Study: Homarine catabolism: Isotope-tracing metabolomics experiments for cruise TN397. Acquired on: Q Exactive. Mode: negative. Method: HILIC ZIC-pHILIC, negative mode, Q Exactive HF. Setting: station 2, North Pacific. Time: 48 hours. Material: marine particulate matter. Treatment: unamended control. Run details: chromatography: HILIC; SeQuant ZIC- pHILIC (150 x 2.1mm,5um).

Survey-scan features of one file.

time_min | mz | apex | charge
3.55 | 135.944 | 6.3e5 | -
3.55 | 79.956 | 4.6e5 | -
3.56 | 110.975 | 5.1e7 | 1
3.56 | 248.973 | 2.8e7 | -
3.56 | 111.974 | 4.7e5 | -
3.58 | 95.951 | 1.2e6 | -
3.58 | 61.017 | 8.9e5 | -
3.59 | 83.024 | 2.5e6 | -
3.59 | 81.045 | 7.6e5 | -
3.59 | 66.009 | 5.5e5 | -
3.59 | 111.055 | 5.1e5 | -
3.61 | 61.001 | 6.7e5 | -
3.64 | 255.233 | 7.4e5 | -
3.64 | 61.001 | 5.3e5 | -
3.66 | 61.987 | 3.6e6 | -
3.66 | 122.024 | 6.9e5 | -
3.78 | 121.051 | 7.1e5 | -
3.78 | 105.045 | 6.4e5 | -
3.85 | 61.017 | 1.1e6 | -
3.85 | 80.964 | 8.9e5 | -
3.90 | 120.056 | 9.7e5 | -
3.95 | 122.035 | 4.5e5 | -
3.96 | 61.987 | 4.3e6 | -
4.01 | 82.040 | 1.8e6 | -
4.01 | 92.024 | 1.5e6 | -
4.01 | 110.035 | 5.9e5 | -
4.01 | 95.024 | 4.5e5 | -
4.07 | 61.016 | 5.3e5 | -
4.08 | 81.045 | 7.3e5 | -
4.08 | 82.029 | 5.7e5 | -
4.08 | 111.019 | 4.5e5 | -
4.10 | 91.029 | 2.2e6 | -
4.10 | 120.056 | 1.0e6 | -
4.10 | 105.045 | 8.6e5 | -
4.10 | 130.040 | 6.3e5 | -
4.10 | 118.040 | 5.9e5 | -
4.10 | 147.067 | 5.4e5 | -
4.10 | 90.009 | 5.2e5 | -
4.10 | 150.066 | 4.5e5 | -
4.12 | 80.964 | 9.6e5 | -
